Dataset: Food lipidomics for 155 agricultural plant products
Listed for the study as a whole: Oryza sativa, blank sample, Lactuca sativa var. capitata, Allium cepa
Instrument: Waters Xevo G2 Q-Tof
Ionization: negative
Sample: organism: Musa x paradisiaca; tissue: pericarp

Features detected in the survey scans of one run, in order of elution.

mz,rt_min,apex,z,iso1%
159.979,6.47,2.2e2,-,-
917.667,6.47,3.8e2,1,44
864.649,6.47,3.5e2,-,-
195.811,6.48,6.5e2,-,-
187.938,6.48,5.5e2,-,-
101.932,6.48,3.8e2,-,-
157.928,6.48,2.5e2,-,-
1445.941,6.48,1.9e2,-,-
841.649,6.48,4.2e2,-,-
130.041,6.48,3.6e2,-,-
699.502,6.48,3.1e2,-,-
1068.745,6.48,2.8e2,-,-
1105.758,6.48,2.4e2,-,-
1032.771,6.48,4.3e2,-,-
670.447,6.49,3.4e2,-,-
517.456,6.49,2.3e2,-,-
299.204,6.49,8.1e2,-,-
1032.790,6.49,5.2e2,-,-
195.814,6.49,5.2e2,-,-
1443.923,6.49,4.6e2,1,81
884.647,6.49,3.8e2,-,-
1116.780,6.49,3.6e2,-,-
322.711,6.49,3.2e2,-,-
125.033,6.49,1.8e2,-,-
199.802,6.50,3.0e2,-,-
903.669,6.50,2.4e2,-,-
917.659,6.51,4.7e2,-,-
318.721,6.51,4.2e2,-,-
915.621,6.51,3.6e2,-,-
107.023,6.51,2.0e2,-,-
875.661,6.52,3.8e2,-,-
320.716,6.53,3.4e2,-,-
1527.135,6.53,1.8e2,-,-
952.631,6.54,5.9e2,-,-
697.468,6.54,2.8e2,-,-
956.612,6.55,2.1e2,-,-
922.662,6.56,4.7e2,-,-
918.668,6.56,3.7e2,-,-
221.844,6.56,3.4e2,-,-
874.688,6.56,2.9e2,-,-
